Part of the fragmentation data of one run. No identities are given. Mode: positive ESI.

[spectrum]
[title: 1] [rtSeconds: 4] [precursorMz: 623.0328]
	99.9995/0.15
	105.9843/0.16
	227.9335/0.17
	267.9402/0.26
	291.9377/0.16
	309.9535/0.13
	331.9478/0.15
	349.9685/0.15
	393.9688/0.38
	409.8771/0.18
	413.9807/0.19
	415.9736/0.23
	417.9695/0.20
	455.9853/0.30
	475.9937/0.24
	477.9945/0.24
	540.0061/1.00
	541.0228/0.16
	542.0087/0.17
	558.0156/0.23
	558.1223/0.16
	623.0305/0.89

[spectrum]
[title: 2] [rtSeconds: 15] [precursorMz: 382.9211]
	142.9708/0.15
	164.9524/1.00
	166.9709/0.09
	174.9196/0.05
	180.9296/0.26
	196.9081/0.34
	202.9189/0.08
	203.0840/0.76
	204.0903/0.05
	214.8795/0.09
	218.8978/0.06
	230.0120/0.06
	244.9361/0.07
	244.9615/0.09
	266.9129/0.28
	270.9202/0.09
	284.9302/0.28
	316.8430/0.08
	320.8588/0.40
	338.8608/0.17
	354.7975/0.08

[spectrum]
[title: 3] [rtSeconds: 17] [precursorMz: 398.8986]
	158.9459/0.15
	164.9555/0.13
	180.9301/1.00
	182.9265/0.06
	186.9423/0.04
	196.9075/0.51
	198.9033/0.07
	212.8857/0.08
	214.8822/0.06
	245.9865/0.05
	260.9168/0.04
	270.9074/0.04
	270.9860/0.05
	279.2257/0.04
	282.8926/0.26
	284.8865/0.05
	288.9045/0.11
	300.9047/0.17
	304.8809/0.04
	306.9127/0.04
	320.8550/0.05
	387.9393/0.05

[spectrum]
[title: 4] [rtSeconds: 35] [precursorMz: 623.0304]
	176.9712/0.11
	184.0186/0.10
	268.9659/0.10
	270.0143/0.12
	289.9485/0.14
	310.0199/0.11
	331.9405/0.09
	349.9653/0.11
	351.9625/0.21
	374.0303/0.18
	395.9695/0.11
	413.9705/0.09
	415.9818/0.13
	455.9792/0.28
	477.9861/0.45
	494.0024/0.10
	540.0058/0.87
	540.1696/0.10
	541.0008/0.17
	542.0185/0.12
	558.0147/0.19
	623.0343/1.00

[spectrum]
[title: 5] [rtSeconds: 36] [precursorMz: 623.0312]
	205.9607/0.10
	287.9980/0.10
	288.9378/0.10
	289.9411/0.23
	309.9429/0.12
	311.9479/0.14
	331.9576/0.24
	350.8949/0.15
	353.9511/0.12
	383.9757/0.10
	391.9847/0.10
	393.9697/0.38
	413.9808/0.25
	415.9763/0.15
	455.9847/0.27
	477.9929/0.33
	478.9952/0.12
	540.0048/0.56
	558.0206/0.11
	562.0547/0.10
	613.3206/0.11
	623.0308/1.00

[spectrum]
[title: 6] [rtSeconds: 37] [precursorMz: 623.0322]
	142.9483/0.10
	180.8952/0.09
	289.9434/0.12
	291.9449/0.08
	309.9218/0.10
	391.9683/0.14
	393.9645/0.10
	394.0081/0.09
	396.9590/0.09
	413.9706/0.09
	415.9763/0.16
	416.9626/0.11
	455.9871/0.21
	475.9866/0.08
	477.9514/0.11
	477.9921/0.20
	479.9785/0.08
	540.0014/0.64
	541.0092/0.20
	551.3003/0.10
	558.0192/0.30
	623.0334/1.00

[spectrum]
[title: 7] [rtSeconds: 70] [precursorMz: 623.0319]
	98.9861/0.13
	182.9657/0.17
	208.9641/0.17
	209.9710/0.11
	269.9283/0.11
	289.9420/0.13
	331.9661/0.11
	336.9387/0.11
	351.9575/0.14
	393.9770/0.14
	413.9800/0.15
	416.9515/0.16
	416.9983/0.11
	455.9878/0.18
	476.0057/0.21
	477.9889/0.26
	478.9950/0.11
	486.8272/0.11
	540.0001/1.00
	558.0291/0.27
	595.1245/0.11
	623.0291/0.67

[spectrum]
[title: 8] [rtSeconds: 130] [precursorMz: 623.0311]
	103.9883/0.14
	186.9615/0.15
	206.9719/0.20
	247.9393/0.14
	279.0243/0.15
	291.9395/0.21
	308.9569/0.15
	333.9427/0.17
	334.7605/0.16
	351.9635/0.22
	353.9625/0.14
	393.9725/0.41
	412.0247/0.14
	413.9786/0.25
	415.9720/0.18
	455.9846/0.22
	477.9912/0.34
	495.9996/0.19
	540.0092/0.68
	541.0038/0.18
	558.0204/0.20
	623.0315/1.00

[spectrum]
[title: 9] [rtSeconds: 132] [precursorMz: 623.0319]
	228.9128/0.11
	245.0338/0.13
	247.9299/0.11
	270.9942/0.11
	290.9431/0.10
	309.9534/0.11
	311.9831/0.10
	331.9507/0.16
	335.9581/0.10
	351.9703/0.17
	352.9365/0.19
	393.9670/0.13
	413.9706/0.12
	457.9772/0.10
	475.9918/0.12
	477.9883/0.37
	478.9838/0.14
	540.0059/1.00
	540.0811/0.17
	541.0062/0.16
	558.0140/0.43
	623.0329/0.71

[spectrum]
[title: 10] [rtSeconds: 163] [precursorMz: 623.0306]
	110.0706/0.20
	123.9953/0.25
	182.1142/0.20
	185.9948/0.21
	219.0863/0.20
	232.9208/0.21
	247.9327/0.22
	288.9457/0.21
	309.9530/0.33
	316.1076/0.19
	331.9622/0.22
	335.0874/0.19
	393.9806/0.21
	415.9708/0.21
	455.9905/0.40
	475.9965/0.39
	477.9924/0.58
	478.9728/0.20
	530.2404/0.22
	540.0013/1.00
	541.0147/0.35
	623.0291/0.56

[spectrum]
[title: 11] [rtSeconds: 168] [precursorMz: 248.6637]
	84.0423/0.16
	84.0832/0.19
	91.0568/0.19
	101.0597/0.17
	103.0518/0.17
	104.1140/0.17
	110.0719/1.00
	120.0780/0.17
	132.0716/0.12
	139.0889/0.15
	142.0277/0.14
	146.0643/0.12
	149.0561/0.19
	164.1182/0.29
	172.0294/0.15
	172.0790/0.15
	186.0900/0.13
	191.0882/0.13
	194.1007/0.16
	209.1366/0.28
	228.1645/0.13
	228.9910/0.12

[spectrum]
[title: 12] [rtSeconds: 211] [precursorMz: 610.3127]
	101.0718/0.14
	111.0407/0.13
	129.1005/0.15
	168.0610/0.18
	171.0896/0.17
	204.9181/0.14
	211.1466/0.15
	214.1127/0.15
	217.1374/0.14
	226.0766/0.17
	229.1536/0.22
	253.1246/0.13
	257.1570/0.17
	310.1636/0.18
	331.0287/0.15
	332.8975/0.15
	338.1699/0.15
	358.1599/0.15
	395.0034/0.13
	593.3565/0.17
	607.2563/0.16
	610.3135/1.00

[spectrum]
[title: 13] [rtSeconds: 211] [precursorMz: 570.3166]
	84.0788/0.24
	129.1012/0.16
	136.0974/0.13
	169.0546/0.13
	181.1046/0.12
	187.0703/0.15
	187.1437/0.13
	213.0879/0.15
	221.0980/0.12
	285.1709/0.12
	297.1607/0.13
	298.1553/0.12
	308.9536/0.14
	334.8950/0.13
	338.1699/0.13
	352.0765/0.13
	386.9929/0.13
	441.9313/0.18
	445.9856/0.12
	473.1274/0.12
	476.9400/0.15
	570.3145/1.00

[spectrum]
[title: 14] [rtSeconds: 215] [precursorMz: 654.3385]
	99.0454/0.14
	110.0708/0.11
	120.0800/0.12
	122.0573/0.13
	137.0799/0.14
	156.0777/0.13
	182.0874/0.11
	196.1246/0.11
	197.0723/0.15
	199.1062/0.11
	201.1224/0.12
	225.0701/0.12
	228.1853/0.13
	234.2151/0.14
	242.1884/0.14
	262.0697/0.11
	266.1498/0.11
	280.9897/0.12
	313.1494/0.12
	327.0976/0.13
	330.1950/0.13
	654.3348/1.00

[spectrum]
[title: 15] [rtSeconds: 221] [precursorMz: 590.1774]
	110.0728/0.04
	120.0832/0.04
	136.0810/0.04
	160.0408/0.07
	164.1208/0.04
	182.0256/0.15
	184.0590/0.04
	208.1230/0.04
	213.0626/0.09
	213.0889/0.08
	215.0304/0.04
	240.0748/0.04
	241.0676/0.04
	294.1207/0.28
	294.9850/0.04
	295.1210/0.05
	298.2511/0.04
	311.0771/0.04
	322.2089/0.04
	372.0990/1.00
	373.1028/0.17
	374.0956/0.06

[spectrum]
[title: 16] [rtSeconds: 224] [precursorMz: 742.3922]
	84.0460/0.09
	91.0663/0.10
	121.0843/0.09
	129.1031/0.09
	134.0863/0.09
	149.0634/0.08
	173.1289/0.09
	199.0868/0.08
	226.1572/0.09
	238.1624/0.09
	241.0777/0.08
	242.0650/0.09
	243.1273/0.09
	309.1903/0.09
	329.2082/0.08
	481.9670/0.09
	482.9582/0.09
	484.1652/0.08
	487.2663/0.09
	562.2670/0.08
	597.2751/0.10
	742.3943/1.00

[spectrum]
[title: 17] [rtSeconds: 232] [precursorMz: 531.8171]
	89.0592/0.26
	95.0481/0.15
	132.8723/0.12
	133.0860/1.00
	151.0953/0.15
	155.0725/0.28
	157.1321/0.13
	177.1102/0.30
	181.0510/0.13
	197.0780/0.16
	197.1115/0.25
	199.0981/0.13
	200.0978/0.11
	210.1065/0.14
	241.0658/0.11
	243.1244/0.20
	254.8224/0.13
	261.1408/0.12
	294.1799/0.12
	295.1763/0.12
	327.2046/0.19
	419.2299/0.16

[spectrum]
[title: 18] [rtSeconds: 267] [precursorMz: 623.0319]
	100.9478/0.74
	107.0490/0.47
	149.0439/0.39
	155.0712/0.44
	167.9475/0.41
	193.2071/0.39
	214.1307/0.39
	236.9949/0.41
	269.0833/0.45
	277.0984/0.40
	280.9900/0.40
	344.9808/0.51
	366.9596/0.40
	372.9530/0.40
	393.9658/0.92
	455.9888/0.77
	475.9928/0.54
	477.9922/0.80
	539.8140/0.40
	540.0038/1.00
	558.0097/0.83
	623.0363/0.99

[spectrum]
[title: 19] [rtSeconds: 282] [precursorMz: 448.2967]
	99.0416/0.49
	102.0554/1.00
	102.0895/0.47
	110.0688/0.43
	120.0780/0.45
	140.0636/0.46
	142.9389/0.46
	159.0698/0.44
	171.0531/0.48
	222.0981/0.49
	232.1909/0.48
	235.1260/0.46
	236.9614/0.43
	253.1404/0.41
	259.1756/0.44
	299.1893/0.50
	300.9420/0.55
	319.0023/0.45
	378.1979/0.41
	405.2100/0.46
	422.2189/0.49
	448.2970/0.87

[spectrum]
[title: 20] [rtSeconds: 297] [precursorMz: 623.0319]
	118.0824/0.15
	129.1005/0.19
	187.1111/0.15
	205.0860/0.14
	209.9281/0.12
	227.9875/0.11
	232.9274/0.12
	261.1025/0.11
	265.9396/0.12
	274.9519/0.13
	283.1001/0.12
	292.9949/0.13
	320.9474/0.13
	393.9595/0.15
	408.1763/0.15
	416.9623/0.13
	475.9854/0.14
	485.2984/0.13
	538.0101/0.13
	540.0026/1.00
	558.0209/0.14
	623.0319/0.85

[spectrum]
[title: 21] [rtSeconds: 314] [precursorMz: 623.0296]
	129.1028/0.35
	202.1052/0.27
	354.9472/0.26
	365.1195/0.25
	377.2016/0.24
	386.2662/0.27
	393.9710/0.26
	414.9558/0.23
	415.9797/0.40
	418.7627/0.25
	423.1634/0.27
	455.9909/0.27
	456.9929/0.26
	475.9886/0.33
	476.0985/0.27
	477.9901/0.36
	478.0263/0.29
	517.9326/0.24
	540.0086/0.89
	558.0150/0.37
	559.0529/0.25
	623.0339/1.00

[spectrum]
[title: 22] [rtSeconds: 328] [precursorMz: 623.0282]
	86.0422/0.29
	86.0975/0.31
	97.0868/0.22
	105.9883/0.27
	116.0369/0.22
	182.9657/0.21
	255.1333/0.23
	270.9809/0.26
	343.0195/0.22
	351.9632/0.66
	353.9565/0.29
	393.9727/0.21
	398.8008/0.22
	413.9779/0.29
	421.6957/0.24
	455.9898/0.27
	475.9927/0.44
	477.9899/0.57
	540.0097/1.00
	540.9987/0.29
	558.0107/0.29
	623.0320/0.76

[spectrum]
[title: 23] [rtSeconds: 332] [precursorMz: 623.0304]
	205.1200/0.19
	233.9295/0.23
	244.1415/0.23
	249.7329/0.23
	268.2622/0.20
	290.0013/0.21
	316.6703/0.22
	324.2711/0.24
	351.9611/0.23
	373.9676/0.20
	413.9775/0.23
	415.9730/0.21
	416.9660/0.20
	446.3338/0.22
	455.9892/0.35
	457.9843/0.41
	477.9803/0.49
	489.2296/0.21
	540.0046/1.00
	558.0247/0.24
	581.3413/0.21
	623.0317/0.57

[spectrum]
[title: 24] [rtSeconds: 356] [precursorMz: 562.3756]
	84.0781/0.14
	93.0690/0.14
	98.0726/0.14
	102.0915/0.12
	123.1197/0.10
	143.1195/0.20
	171.0011/0.14
	202.1105/0.12
	219.1820/0.11
	241.1412/0.12
	249.1553/0.11
	280.2010/0.13
	284.1813/0.13
	306.2236/0.13
	360.1375/0.11
	362.2671/1.00
	363.2700/0.20
	381.1648/0.11
	388.2877/0.12
	398.9678/0.17
	560.7455/0.12
	562.3773/0.21

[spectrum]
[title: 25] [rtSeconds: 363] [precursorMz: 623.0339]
	158.9418/0.25
	191.9614/0.37
	245.1582/0.23
	248.9701/0.42
	254.7874/0.22
	291.9295/0.23
	299.2615/0.26
	300.1904/0.23
	311.9478/0.23
	333.9462/0.25
	393.9785/0.25
	413.9786/0.66
	415.9689/0.27
	426.7687/0.22
	449.1519/0.22
	476.0026/0.30
	477.9947/0.25
	495.9884/0.22
	540.0117/0.56
	558.0126/0.44
	558.0982/0.27
	623.0262/1.00

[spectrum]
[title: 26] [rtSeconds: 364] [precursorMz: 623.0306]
	105.0695/0.22
	159.0923/0.22
	187.1056/0.26
	198.8653/0.26
	204.9835/0.25
	264.1692/0.24
	269.9404/0.24
	287.9517/0.26
	291.1874/0.22
	351.9568/0.26
	390.9485/0.23
	393.9709/0.23
	394.9821/0.23
	415.9781/0.22
	463.0807/0.31
	476.0045/0.28
	477.9896/0.38
	540.0056/0.78
	557.9107/0.25
	596.4010/0.22
	620.4080/0.24
	623.0340/1.00

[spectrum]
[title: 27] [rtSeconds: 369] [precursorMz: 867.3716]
	112.0757/0.02
	255.2097/0.02
	281.2733/0.02
	416.2154/0.03
	431.8100/0.02
	437.1916/0.12
	438.2010/0.04
	438.2737/0.02
	439.1939/0.05
	453.0944/0.02
	453.1221/0.02
	453.1687/1.00
	454.1709/0.35
	455.1666/0.12
	456.1729/0.03
	457.1876/0.03
	547.8893/0.02
	864.5764/0.02

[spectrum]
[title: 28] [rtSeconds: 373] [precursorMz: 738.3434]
	101.0676/0.05
	135.0810/0.06
	152.1025/0.05
	172.9900/0.04
	177.0027/0.04
	226.9558/0.05
	306.9681/0.04
	351.0658/0.05
	353.0164/0.05
	360.8390/0.06
	375.0070/0.04
	397.1189/0.06
	415.2139/0.08
	437.1945/1.00
	438.1945/0.28
	439.1965/0.04
	470.8075/0.04
	557.2997/0.04
	563.3083/0.04
	574.9551/0.06
	677.1286/0.04
	735.3953/0.04

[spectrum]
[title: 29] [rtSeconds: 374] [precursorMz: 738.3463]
	110.0770/0.11
	123.0763/0.13
	133.9790/0.10
	155.0291/0.12
	225.0166/0.09
	277.0453/0.15
	313.2693/0.23
	324.1422/0.24
	325.1569/0.10
	350.9544/0.09
	422.0021/0.10
	423.8990/0.12
	437.1931/1.00
	438.1973/0.25
	439.2021/0.12
	501.1237/0.10
	515.8437/0.10
	549.4863/0.10
	565.0700/0.11
	578.7655/0.11
	600.1299/0.12
	644.0013/0.25

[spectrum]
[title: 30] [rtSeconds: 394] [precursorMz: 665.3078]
	112.9930/0.13
	156.0208/0.11
	183.1703/0.11
	188.0914/0.12
	211.0383/0.13
	227.2017/0.11
	229.0408/0.14
	241.1073/0.13
	265.2527/0.11
	289.0239/0.13
	291.0012/0.28
	322.1449/0.12
	339.2895/1.00
	339.3845/0.12
	340.2912/0.33
	367.7065/0.11
	371.1765/0.13
	483.1810/0.11
	490.2723/0.12
	499.1191/0.12
	585.0042/0.12
	622.0332/0.13

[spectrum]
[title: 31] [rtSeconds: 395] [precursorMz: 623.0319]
	106.0518/0.24
	127.9915/0.18
	155.0712/0.23
	188.0148/0.17
	203.1376/0.18
	211.1133/0.19
	215.1062/0.19
	250.9689/0.17
	265.9004/0.22
	287.9460/0.16
	289.9438/0.18
	299.1616/0.19
	354.9406/0.22
	393.9751/0.36
	409.1607/0.16
	413.2764/0.18
	477.9920/0.31
	530.4150/0.21
	540.0066/0.64
	541.0157/0.21
	618.5549/0.18
	623.0346/1.00

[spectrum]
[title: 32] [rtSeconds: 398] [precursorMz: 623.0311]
	123.0125/0.25
	185.0044/0.25
	216.1193/0.31
	272.0328/0.30
	290.9841/0.27
	308.9362/0.26
	353.9602/0.36
	355.1830/0.25
	406.3434/0.28
	406.6560/0.25
	413.9683/0.24
	415.9612/0.26
	435.1960/0.26
	455.9803/0.50
	475.9879/0.28
	477.9917/0.60
	507.0334/0.26
	540.0066/0.62
	558.0159/0.39
	559.0104/0.49
	604.0278/0.25
	623.0268/1.00

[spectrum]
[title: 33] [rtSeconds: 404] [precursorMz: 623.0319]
	133.0947/0.28
	135.0880/0.20
	154.0801/0.23
	213.0441/0.22
	227.9482/0.28
	331.9554/0.26
	353.9996/0.26
	371.1761/0.23
	393.9676/0.19
	399.0430/0.20
	402.8043/0.25
	411.2299/0.19
	413.9718/0.37
	455.9940/0.19
	475.9964/0.22
	476.9954/0.22
	477.9853/0.34
	540.0079/0.68
	541.0076/0.36
	605.7380/0.19
	621.4114/0.50
	623.0335/1.00

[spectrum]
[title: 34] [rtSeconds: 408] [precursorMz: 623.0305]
	99.9955/0.36
	125.0047/0.35
	135.0027/0.69
	155.0960/0.34
	343.8558/0.39
	352.9460/0.34
	353.9476/0.36
	357.1523/0.35
	393.9673/0.70
	394.9836/0.36
	400.2117/0.37
	415.9653/0.61
	422.0800/0.34
	425.7594/0.39
	434.9137/0.54
	454.8787/0.40
	457.1242/0.39
	475.9925/0.36
	540.0068/1.00
	558.0186/0.96
	559.0899/0.36
	621.4061/0.35

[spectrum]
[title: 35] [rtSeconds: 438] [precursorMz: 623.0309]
	100.0433/0.20
	135.0005/0.19
	184.0648/0.27
	193.0279/0.27
	217.1171/0.21
	247.9371/0.21
	269.9420/0.24
	290.9131/0.20
	321.1507/0.20
	340.2607/0.18
	360.9042/0.21
	411.9769/0.22
	415.9781/0.21
	436.2087/0.26
	455.9942/0.29
	462.2818/0.21
	475.9789/0.42
	477.9860/0.29
	519.9840/0.18
	540.0148/0.30
	558.0237/0.38
	623.0318/1.00

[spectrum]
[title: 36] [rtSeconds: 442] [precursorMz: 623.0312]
	125.9867/0.46
	156.9408/0.36
	225.9360/0.35
	229.9365/0.40
	291.9341/0.38
	311.9506/0.40
	333.9517/0.36
	349.1656/0.51
	351.9607/0.37
	373.9636/0.38
	373.9996/0.43
	378.1436/0.41
	394.0082/0.35
	434.9882/0.44
	475.9911/0.40
	483.3600/0.58
	491.3996/0.40
	529.2438/0.36
	540.0005/0.75
	558.0184/0.70
	571.7762/0.46
	623.0330/1.00

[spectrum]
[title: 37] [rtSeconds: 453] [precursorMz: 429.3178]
	98.9883/0.19
	135.0074/0.17
	137.1268/0.14
	138.9953/0.12
	148.0363/0.22
	161.0970/0.15
	175.1410/0.18
	196.8579/0.17
	197.1257/0.17
	206.1950/0.18
	229.0665/0.17
	235.7789/0.12
	238.8564/0.18
	267.2672/0.13
	274.1385/0.14
	309.2773/0.17
	310.2899/0.17
	313.0904/0.17
	397.1756/0.15
	409.2940/0.15
	411.2105/0.19
	429.3177/1.00

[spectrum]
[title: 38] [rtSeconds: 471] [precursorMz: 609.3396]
	89.0592/0.05
	164.9344/0.06
	165.1234/0.04
	179.1332/0.06
	203.8696/0.05
	257.1763/0.08
	270.9259/0.05
	283.1772/0.06
	292.2334/0.06
	295.2314/0.05
	327.3286/0.05
	343.2249/0.06
	485.2855/0.06
	513.9410/0.04
	527.0609/0.06
	551.4040/0.05
	599.5466/0.06
	606.3558/0.08
	606.6495/0.05
	607.3547/0.05
	607.6487/0.06
	609.3406/1.00

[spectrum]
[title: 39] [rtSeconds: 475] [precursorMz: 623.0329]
	125.9878/0.39
	162.0495/0.37
	165.0492/0.42
	165.1642/0.41
	179.0692/0.38
	206.0493/0.36
	378.1747/0.34
	395.9819/0.36
	433.9763/0.37
	455.9944/0.45
	470.8428/0.44
	475.0014/0.34
	476.5016/0.39
	477.9891/0.44
	510.0365/0.34
	540.0016/0.82
	541.0098/0.36
	558.0280/0.62
	568.5110/0.38
	619.4305/0.62
	620.4401/0.55
	623.0257/1.00

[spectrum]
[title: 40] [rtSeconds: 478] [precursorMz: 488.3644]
	149.0196/0.11
	153.1045/0.12
	155.9635/0.14
	167.0419/0.09
	185.1393/0.12
	186.9097/0.12
	194.9350/0.13
	213.2037/0.11
	226.1481/0.15
	241.0700/0.10
	251.1169/0.11
	256.0104/0.12
	263.1168/0.11
	283.1800/0.10
	302.9519/0.11
	306.1504/0.10
	341.3168/0.10
	343.2328/0.15
	461.8577/0.14
	485.3571/0.13
	486.3448/0.10
	488.3612/1.00

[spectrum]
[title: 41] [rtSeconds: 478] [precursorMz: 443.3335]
	82.9452/0.08
	123.1172/0.08
	144.0891/0.10
	150.1429/0.06
	156.9284/0.08
	238.9483/0.07
	245.2330/0.05
	291.9341/0.07
	302.1396/0.06
	304.7609/0.07
	317.3215/0.07
	340.3226/0.10
	368.3394/0.07
	385.3638/0.05
	393.9373/0.06
	401.2740/0.10
	441.3170/0.07
	443.3351/1.00

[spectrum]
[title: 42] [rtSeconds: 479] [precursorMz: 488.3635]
	130.0553/0.12
	142.9460/0.25
	151.1530/0.28
	196.8549/0.23
	206.9490/0.16
	208.1346/0.19
	256.0042/0.15
	258.8619/0.16
	275.1265/0.24
	305.1497/0.24
	318.8211/0.19
	351.3084/0.30
	368.0457/0.16
	371.1603/0.32
	426.0957/0.22
	428.2938/0.22
	431.3517/0.29
	466.1399/0.24
	466.9557/0.21
	488.3598/1.00

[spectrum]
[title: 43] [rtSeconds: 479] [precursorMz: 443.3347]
	108.0819/0.06
	159.0847/0.07
	164.9288/0.05
	169.1036/0.05
	172.0112/0.05
	206.8918/0.04
	208.9154/0.05
	223.1242/0.05
	225.2135/0.05
	261.2533/0.05
	283.2739/0.06
	309.2749/0.13
	330.7572/0.05
	333.1331/0.06
	337.9212/0.05
	340.3225/0.05
	385.2584/0.06
	389.2798/0.05
	437.7662/0.04
	441.2668/0.05
	441.4255/0.06
	443.3343/1.00

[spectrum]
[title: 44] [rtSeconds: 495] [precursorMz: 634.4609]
	127.1160/0.41
	135.0049/0.32
	140.0661/0.35
	162.0494/0.42
	258.9546/0.50
	266.1825/0.33
	270.3107/0.43
	274.0888/0.41
	333.2782/0.55
	335.0987/0.30
	347.2701/0.37
	374.2418/0.30
	453.2096/0.27
	462.1057/0.39
	500.9192/0.38
	504.4445/0.40
	519.2617/1.00
	520.2493/0.33
	542.3802/0.43
	547.2567/0.27
	618.3324/0.37
	634.4578/1.00

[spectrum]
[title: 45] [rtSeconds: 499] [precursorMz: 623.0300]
	88.9803/0.20
	134.9980/0.16
	168.0068/0.22
	191.0278/0.23
	279.1870/0.16
	287.2760/0.15
	293.2092/0.19
	352.9348/0.18
	385.2702/0.18
	396.9495/0.21
	415.9804/0.28
	416.9708/0.16
	455.9910/0.36
	457.9745/0.16
	477.9926/0.36
	540.0056/1.00
	540.3962/0.16
	558.0053/0.19
	559.2450/0.16
	620.4006/0.16
	621.4219/0.17
	623.0251/0.39

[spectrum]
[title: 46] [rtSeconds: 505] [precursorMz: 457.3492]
	61.0838/0.19
	123.1116/0.10
	184.0725/0.15
	188.1238/0.09
	205.1228/0.07
	213.1167/0.10
	214.0492/0.08
	220.1500/0.10
	239.1480/0.14
	245.1893/0.09
	257.1122/0.12
	258.8170/0.08
	295.2002/0.07
	331.2020/0.07
	348.9204/0.10
	364.3406/0.06
	368.3584/0.08
	411.4074/0.09
	439.2396/0.06
	454.3825/0.07
	455.3067/0.09
	457.3495/1.00

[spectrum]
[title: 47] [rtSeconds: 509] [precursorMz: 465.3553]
	84.0807/0.15
	85.0646/0.13
	86.0995/0.12
	102.0918/0.12
	164.9191/0.10
	183.1139/0.11
	184.9534/0.14
	185.9628/0.10
	214.2648/0.12
	244.8692/0.10
	267.2672/0.12
	303.0182/0.12
	305.6781/0.11
	311.2968/0.90
	311.8676/0.18
	328.3202/0.24
	368.3530/1.00
	369.3544/0.18
	407.2697/0.11
	411.2508/0.11
	463.3304/0.11
	465.3552/0.67

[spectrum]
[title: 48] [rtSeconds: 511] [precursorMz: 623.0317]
	149.0854/0.33
	161.1349/0.24
	168.0030/0.26
	175.1647/0.28
	223.1037/0.31
	224.8828/0.26
	248.9850/0.26
	265.1849/0.29
	270.0105/0.30
	282.1846/0.31
	325.1599/0.25
	347.0150/0.23
	354.3332/0.29
	368.3513/0.32
	455.9945/0.30
	540.0110/0.37
	547.6291/0.25
	558.0298/0.25
	559.0387/0.23
	620.3616/0.47
	621.3621/0.28
	623.0333/1.00

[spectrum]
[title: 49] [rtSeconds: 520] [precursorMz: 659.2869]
	123.0917/0.15
	132.0852/0.13
	136.0635/0.12
	191.0664/0.12
	213.1601/0.12
	260.9448/0.11
	301.0623/0.10
	301.1451/0.12
	309.2712/0.12
	311.2900/0.14
	355.2461/0.10
	362.2339/0.14
	371.8306/0.10
	383.1696/0.10
	439.1949/0.13
	551.3441/0.11
	575.3273/0.12
	582.2856/0.10
	583.2261/0.13
	597.9792/0.10
	639.3020/0.10
	659.2835/1.00

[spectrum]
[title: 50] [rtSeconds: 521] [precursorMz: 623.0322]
	135.0032/0.92
	146.0066/0.37
	160.0438/0.44
	210.1122/0.49
	290.9226/0.37
	321.1321/0.32
	369.0988/0.37
	391.0582/0.36
	403.2153/0.38
	411.9760/0.34
	413.9958/0.36
	435.9793/0.34
	457.9741/0.33
	477.9767/0.46
	529.2023/0.46
	540.0156/0.97
	541.0057/0.33
	542.0236/0.36
	558.0135/1.00
	620.3901/0.37
	620.5782/0.33
	623.0307/0.94

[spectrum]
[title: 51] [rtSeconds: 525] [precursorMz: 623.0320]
	133.0879/0.33
	164.9292/0.26
	182.9658/0.33
	184.0295/0.27
	185.9464/0.28
	327.1700/0.41
	330.1141/0.27
	331.9550/0.27
	338.9708/0.37
	349.8941/0.29
	357.2011/0.32
	415.9779/0.29
	431.1701/0.34
	477.9854/0.42
	491.2939/0.34
	501.0395/0.27
	529.3903/0.34
	540.0023/0.42
	541.0018/0.52
	558.0130/0.37
	620.5194/0.30
	623.0356/1.00

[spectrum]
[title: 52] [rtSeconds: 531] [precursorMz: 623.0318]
	47.9122/0.61
	138.1246/0.45
	141.0556/0.42
	184.8987/0.43
	191.1101/0.45
	230.0720/0.45
	264.7832/0.44
	301.0658/0.37
	309.2782/0.44
	354.0258/0.43
	374.8418/0.37
	413.9918/0.63
	441.1371/0.38
	441.3375/0.43
	457.9827/0.57
	463.2472/0.41
	477.9867/1.00
	540.0040/0.85
	602.0060/0.37
	620.4149/0.45
	621.4119/0.39
	623.0374/0.74

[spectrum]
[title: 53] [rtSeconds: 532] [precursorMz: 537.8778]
	87.0428/0.46
	132.9893/0.56
	134.8480/0.54
	147.1089/0.50
	150.0090/0.56
	169.1942/0.51
	183.1246/0.57
	185.1557/0.53
	199.1290/0.55
	219.0985/0.48
	265.2527/0.55
	282.2758/0.99
	283.2607/1.00
	299.3131/0.94
	313.3013/0.52
	355.0801/0.50
	363.1202/0.61
	450.2482/0.50
	492.5330/0.50
	497.5307/0.53
	525.2776/0.48
	535.3577/0.47

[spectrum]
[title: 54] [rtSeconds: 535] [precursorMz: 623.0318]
	155.1234/0.29
	249.1492/0.25
	284.2587/0.25
	288.9295/0.35
	290.9435/0.29
	304.7959/0.28
	319.9298/0.42
	321.1149/0.27
	340.3632/0.26
	342.7806/0.31
	349.3183/0.25
	351.9499/0.28
	368.3665/0.28
	418.3396/0.28
	449.1609/0.25
	477.9866/0.68
	520.4235/0.27
	520.9905/0.32
	540.0081/0.77
	558.0143/0.41
	619.4161/0.25
	623.0327/1.00

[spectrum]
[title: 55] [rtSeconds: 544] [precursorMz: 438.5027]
	81.0730/0.17
	88.0731/0.15
	89.0590/0.14
	102.0894/0.12
	116.0492/0.15
	123.1204/0.14
	124.0463/0.16
	158.1133/0.21
	159.0771/0.17
	165.1282/0.13
	167.0110/0.16
	174.9881/0.13
	177.1219/0.13
	186.1930/0.12
	186.9994/0.14
	238.0671/0.17
	240.7738/0.13
	242.2567/0.18
	242.2845/0.12
	353.3043/0.15
	363.3774/0.12
	438.5021/1.00

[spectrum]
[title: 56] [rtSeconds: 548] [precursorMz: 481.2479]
	83.0831/0.09
	87.0465/0.08
	95.0877/0.08
	146.9812/0.07
	172.1118/0.15
	190.0456/0.09
	201.1115/0.08
	235.0457/0.18
	244.8628/0.08
	256.2975/0.08
	275.0821/0.17
	322.0095/0.09
	360.0208/0.07
	360.2131/0.10
	407.1010/0.09
	423.2162/0.07
	425.1841/0.23
	426.1862/0.15
	436.4657/0.09
	451.7807/0.10
	461.3416/0.06
	481.2484/1.00

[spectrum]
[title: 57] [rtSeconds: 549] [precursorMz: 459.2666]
	98.0333/0.15
	140.0707/0.14
	184.8881/0.12
	197.0419/0.13
	215.0450/0.25
	215.1735/0.14
	242.8483/0.12
	252.0378/0.14
	253.0993/0.13
	277.1452/0.11
	291.0826/1.00
	292.0822/0.35
	347.1417/0.74
	348.1406/0.17
	349.1881/0.12
	403.0641/0.14
	403.2034/0.94
	404.2064/0.66
	405.2031/0.20
	457.2688/0.13
	457.3326/0.13
	459.2602/0.12

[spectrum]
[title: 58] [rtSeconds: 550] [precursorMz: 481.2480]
	97.0653/0.15
	105.0694/0.15
	202.1020/0.15
	203.0300/0.13
	209.9365/0.12
	242.2846/0.11
	253.0674/0.12
	275.0766/0.15
	283.2036/0.18
	291.1092/0.15
	293.1273/0.14
	349.2361/0.14
	367.2262/0.14
	404.2020/0.14
	423.3385/0.15
	425.1822/0.19
	426.1771/0.18
	439.1355/0.12
	463.2815/0.14
	473.4816/0.14
	479.2040/0.12
	481.2479/1.00

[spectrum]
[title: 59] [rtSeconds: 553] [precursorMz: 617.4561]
	99.1127/0.10
	162.0467/0.08
	171.0113/0.09
	256.2552/0.14
	256.8825/0.12
	257.2704/0.10
	258.2895/0.08
	286.8479/0.08
	291.1599/0.10
	393.9752/0.11
	413.2679/0.11
	428.3221/0.08
	437.0175/0.08
	515.3062/0.08
	527.3563/0.13
	532.3438/0.13
	540.0193/0.13
	599.5453/0.09
	613.4382/0.08
	613.9306/0.09
	615.5700/0.13
	617.4570/1.00

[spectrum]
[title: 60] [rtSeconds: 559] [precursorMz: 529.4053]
	118.9674/0.07
	121.0645/0.11
	123.1159/0.08
	145.0905/0.08
	168.1613/0.07
	215.9525/0.08
	239.0926/0.06
	249.9527/0.07
	254.1373/0.06
	265.1812/0.07
	283.2570/0.14
	302.1947/0.06
	333.1691/0.05
	390.0446/0.08
	400.2232/0.07
	417.2245/0.10
	432.2394/0.07
	469.0065/0.05
	473.4208/0.05
	511.0734/0.06
	526.2934/0.09
	529.4051/1.00

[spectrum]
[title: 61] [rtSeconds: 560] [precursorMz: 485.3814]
	82.0713/0.12
	109.1011/0.09
	121.0996/0.09
	135.0026/0.10
	137.0963/0.07
	137.1313/0.09
	172.1311/0.08
	181.0858/0.07
	184.9880/0.10
	186.0249/0.09
	225.1270/0.11
	235.2417/0.10
	254.8573/0.08
	301.1005/0.08
	311.2917/0.09
	330.8729/0.11
	341.1848/0.10
	349.9349/0.09
	399.0234/0.08
	482.5581/0.08
	483.5436/0.12
	485.3814/1.00

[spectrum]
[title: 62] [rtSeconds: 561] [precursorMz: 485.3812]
	109.0949/0.07
	139.0726/0.08
	145.0476/0.06
	175.1493/0.06
	198.0421/0.06
	214.0233/0.08
	223.0234/0.07
	227.2048/0.05
	229.0032/0.06
	235.1687/0.08
	256.2716/0.10
	261.1475/0.05
	286.8383/0.05
	305.0075/0.06
	305.1499/0.07
	312.1413/0.07
	375.1810/0.09
	446.2670/0.12
	447.3048/0.07
	483.3691/0.07
	483.5308/0.08
	485.3828/1.00

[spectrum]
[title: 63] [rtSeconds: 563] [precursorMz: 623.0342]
	80.9461/0.31
	82.0407/0.44
	87.0391/0.33
	182.1253/0.33
	185.9492/0.36
	200.9903/0.44
	207.9541/0.37
	221.1394/0.31
	228.8979/0.32
	333.9465/0.48
	354.3293/0.30
	381.2388/0.34
	426.0960/0.30
	455.9854/0.32
	477.9965/0.31
	482.3863/0.32
	533.0696/0.34
	540.0124/1.00
	558.0333/0.54
	559.0338/0.31
	619.3647/0.42
	623.0292/0.74

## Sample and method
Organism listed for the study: Homo sapiens
Mass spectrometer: maXis
Study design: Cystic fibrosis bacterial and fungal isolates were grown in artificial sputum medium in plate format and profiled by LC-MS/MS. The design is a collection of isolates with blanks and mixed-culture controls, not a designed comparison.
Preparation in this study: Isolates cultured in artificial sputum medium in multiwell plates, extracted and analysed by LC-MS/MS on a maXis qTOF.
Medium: artificial sputum medium
Material: culture
Study: CF Strains ASM Media
Tags: Cystic Fibrosis, isolates, pathogen
